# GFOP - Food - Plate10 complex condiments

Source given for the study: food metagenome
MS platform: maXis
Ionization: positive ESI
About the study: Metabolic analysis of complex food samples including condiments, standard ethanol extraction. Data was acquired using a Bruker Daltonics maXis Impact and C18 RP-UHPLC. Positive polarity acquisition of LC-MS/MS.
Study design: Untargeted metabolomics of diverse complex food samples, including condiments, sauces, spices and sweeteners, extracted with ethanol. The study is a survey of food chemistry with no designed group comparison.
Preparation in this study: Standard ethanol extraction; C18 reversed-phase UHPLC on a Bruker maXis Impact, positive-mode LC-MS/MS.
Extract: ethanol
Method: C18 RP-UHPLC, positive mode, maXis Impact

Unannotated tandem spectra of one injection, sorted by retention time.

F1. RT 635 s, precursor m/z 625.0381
393.9706 2
413.9760 1
415.9733 1
455.9874 2
475.9939 2
477.9901 4
540.0064 10
541.0088 1
558.0165 4
622.0292 100
623.0320 17

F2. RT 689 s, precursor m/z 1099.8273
245.2263 22
246.2302 9
263.2411 31
307.2639 99
308.2664 20
526.3405 12
745.4161 23
790.4490 8
958.2033 11
1051.6255 7
1051.6948 12
1052.6770 11
1053.6941 8
1099.8241 100

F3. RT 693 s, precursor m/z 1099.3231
166.0888 5
207.1758 5
245.2259 15
263.2383 19
264.2332 8
281.2502 7
307.2627 86
308.2686 12
526.3407 10
526.8444 11
527.3309 6
745.4224 23
746.4137 7
789.4579 9
790.4443 8
1051.6915 13
1096.8148 5
1097.8013 7
1099.3229 100

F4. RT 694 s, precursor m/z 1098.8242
133.0846 8
165.1677 8
177.1122 7
179.1432 9
245.2289 14
263.2410 18
307.2639 86
308.2662 15
309.2681 10
526.3374 11
745.4086 27
789.4549 12
1051.6750 12
1052.6655 11
1098.8245 100

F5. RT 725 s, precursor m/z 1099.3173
193.1588 5
245.2253 9
246.2303 4
263.2366 24
281.2457 8
307.2622 63
308.2649 15
526.3404 14
526.8425 6
745.4200 22
746.3995 9
789.4470 9
817.5758 5
818.0789 5
958.1882 6
1051.6754 8
1099.3234 100

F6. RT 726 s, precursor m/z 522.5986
522.5257 5
522.5974 100

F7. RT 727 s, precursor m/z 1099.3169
97.0996 6
161.1343 4
165.1253 4
166.0901 6
175.1477 4
245.2255 10
263.2375 27
281.2476 8
307.2634 64
308.2677 16
526.3411 8
585.4931 6
745.4207 20
789.4529 13
818.0694 4
957.6873 4
1051.6760 11
1052.6830 9
1099.3212 100

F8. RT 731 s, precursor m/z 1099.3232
133.0893 5
166.0912 10
167.1432 6
177.1121 5
183.1450 5
193.1583 8
245.2269 12
263.2354 15
307.2630 61
308.2654 14
526.3465 6
526.8403 7
561.4891 9
745.4213 33
746.4286 12
789.4388 6
1051.6761 10
1052.6886 7
1097.7577 6
1099.3236 100

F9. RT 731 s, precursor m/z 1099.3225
111.1152 7
133.0893 5
147.1189 4
149.1316 6
165.1243 4
245.2284 12
263.2359 15
281.2488 6
283.2657 4
307.2631 75
308.2686 10
309.2717 7
319.2224 6
395.2335 4
526.3401 9
526.8481 5
745.4167 26
746.4282 6
789.4361 10
790.4316 7
1051.6780 11
1052.6858 8
1097.7438 5
1099.3214 100

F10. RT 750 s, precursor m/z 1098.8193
133.0885 5
245.2293 18
263.2368 15
264.2404 7
281.2444 6
307.2662 46
308.2665 11
526.8474 8
657.3687 5
745.4137 24
746.4186 12
789.4385 6
957.7124 6
1051.6685 14
1052.6790 12
1098.8246 100

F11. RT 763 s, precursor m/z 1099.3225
133.0841 5
165.1664 3
166.0895 4
177.1148 4
179.1445 4
189.1654 4
245.2303 5
263.2342 16
307.2642 38
308.2673 9
526.3433 8
526.8384 5
745.4243 13
746.4048 3
818.5762 3
958.7096 4
1051.6740 7
1052.6859 3
1097.2191 4
1099.3220 100

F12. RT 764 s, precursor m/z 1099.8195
133.0861 8
193.1580 7
245.2261 19
263.2380 24
264.2441 5
281.2463 6
307.2635 67
308.2655 19
526.3414 12
613.3282 5
745.4146 21
746.4218 5
789.4429 8
958.2006 5
1051.6650 9
1099.8231 100

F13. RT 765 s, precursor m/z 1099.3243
133.0846 5
163.1504 5
175.1497 4
179.1392 5
245.2276 9
263.2378 16
307.2639 36
308.2690 8
309.2766 4
526.3394 5
745.4144 14
746.4249 7
789.4434 4
1051.6600 9
1052.6827 4
1096.1324 4
1099.3196 100

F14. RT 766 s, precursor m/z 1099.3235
166.0923 5
207.1748 5
245.2324 5
263.2367 31
281.2493 6
307.2627 46
308.2692 12
526.8409 9
745.4203 21
746.4261 7
818.0892 5
957.7050 5
1051.6886 7
1052.6744 6
1097.7853 5
1099.3201 100

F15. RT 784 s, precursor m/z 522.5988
270.3121 2
381.3275 2
522.5969 100

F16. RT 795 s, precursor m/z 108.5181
57.9377 100
72.9387 65
87.0045 49
90.9478 27
96.0082 25
97.0109 86
98.9528 26
99.9473 62
101.9490 53
102.9543 29
106.0145 64
